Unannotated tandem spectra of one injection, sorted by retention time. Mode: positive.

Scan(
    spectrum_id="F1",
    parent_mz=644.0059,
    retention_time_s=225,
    productMz=[171.1187, 179.0152, 197.0127, 229.0545, 236.9733, 289.9413, 337.1268, 344.9713, 355.7164, 365.0003, 384.7676, 400.9067, 463.5676, 474.8055, 502.2342, 533.4886, 543.2794, 563.4460, 566.7611, 637.6348, 640.9971, 644.0120],
    RelativeIntensity=[6, 8, 7, 6, 8, 8, 11, 9, 8, 8, 8, 6, 6, 7, 9, 6, 6, 7, 6, 10, 7, 100]
)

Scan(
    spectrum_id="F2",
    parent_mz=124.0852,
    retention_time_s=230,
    productMz=[81.0674, 83.0574, 84.9599, 100.0128, 110.0122, 124.0877],
    RelativeIntensity=[7, 6, 5, 9, 8, 100]
)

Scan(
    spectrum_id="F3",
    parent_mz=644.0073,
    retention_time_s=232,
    productMz=[186.1220, 209.0228, 214.1852, 271.1457, 306.9490, 309.1665, 337.0988, 354.2583, 363.0659, 381.1872, 390.8146, 407.9365, 415.3160, 443.8698, 495.0893, 495.2219, 500.2623, 501.4667, 543.6248, 560.9816, 640.9422, 644.0151],
    RelativeIntensity=[7, 7, 11, 7, 7, 8, 12, 7, 8, 7, 8, 10, 7, 8, 9, 7, 8, 7, 8, 11, 13, 100]
)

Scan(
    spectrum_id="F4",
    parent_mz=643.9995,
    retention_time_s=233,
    productMz=[115.0375, 130.0292, 177.0526, 191.8390, 207.1731, 238.0237, 292.0949, 326.9830, 337.0998, 356.9799, 362.4143, 371.1700, 457.0360, 528.5467, 557.0814, 562.1952, 579.0411, 597.1238, 624.3885, 633.2357, 638.3176, 640.6626],
    RelativeIntensity=[66, 87, 74, 71, 74, 68, 68, 100, 68, 76, 84, 74, 87, 68, 82, 68, 71, 87, 89, 68, 92, 79]
)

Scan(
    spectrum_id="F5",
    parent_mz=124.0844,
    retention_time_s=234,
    productMz=[78.9256, 84.0441, 105.0702, 124.0866],
    RelativeIntensity=[7, 5, 7, 100]
)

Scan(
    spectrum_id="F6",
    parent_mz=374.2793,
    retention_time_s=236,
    productMz=[79.0523, 107.0865, 127.0724, 133.1001, 142.0887, 149.0580, 159.1146, 171.1158, 181.1219, 212.1509, 213.1626, 231.9680, 245.1527, 255.0359, 276.9903, 297.9896, 303.0174, 304.3750, 315.1986, 338.9945, 343.1285, 355.2604],
    RelativeIntensity=[8, 6, 6, 13, 11, 11, 10, 15, 6, 7, 15, 6, 9, 6, 7, 9, 8, 6, 6, 11, 8, 100]
)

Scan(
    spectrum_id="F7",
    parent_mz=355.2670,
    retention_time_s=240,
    productMz=[93.0701, 95.0856, 103.0566, 109.0658, 109.1019, 131.0890, 133.1070, 145.1038, 147.1079, 161.1363, 165.1489, 185.1302, 200.9323, 201.1732, 209.1274, 252.8731, 261.1832, 282.0065, 284.9554, 295.0203, 321.1811, 355.2623],
    RelativeIntensity=[10, 16, 12, 9, 11, 21, 8, 14, 10, 9, 10, 15, 8, 12, 13, 10, 9, 10, 12, 12, 9, 100]
)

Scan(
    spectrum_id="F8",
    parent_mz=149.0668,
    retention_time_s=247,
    productMz=[105.0332, 119.0096, 122.0204, 130.0095],
    RelativeIntensity=[100, 29, 35, 30]
)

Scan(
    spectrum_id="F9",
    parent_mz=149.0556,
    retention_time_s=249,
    productMz=[88.0130, 105.0340, 106.0407, 122.0285, 132.0032, 134.0208],
    RelativeIntensity=[30, 100, 17, 26, 23, 23]
)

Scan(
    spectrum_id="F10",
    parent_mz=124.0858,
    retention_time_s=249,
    productMz=[83.0613, 84.0516, 102.0345, 124.0863],
    RelativeIntensity=[6, 7, 4, 100]
)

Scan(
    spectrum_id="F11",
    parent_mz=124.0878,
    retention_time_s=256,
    productMz=[84.9555, 124.0880],
    RelativeIntensity=[5, 100]
)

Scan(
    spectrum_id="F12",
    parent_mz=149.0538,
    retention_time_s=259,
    productMz=[105.0343, 122.0139, 122.0693, 126.9735, 132.0636, 137.0506],
    RelativeIntensity=[100, 23, 22, 19, 17, 28]
)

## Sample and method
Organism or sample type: Homo sapiens
Instrument: impact
Preparation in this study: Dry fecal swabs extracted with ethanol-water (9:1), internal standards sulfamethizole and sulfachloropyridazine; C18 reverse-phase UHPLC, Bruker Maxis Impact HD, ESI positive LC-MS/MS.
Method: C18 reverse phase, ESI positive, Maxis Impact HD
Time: day 0
Extract: ethanol-water (9:1)
Clinical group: healthy
Material: feces
Dataset: Malawi Legume Study
Tags: Stool, metabolomics
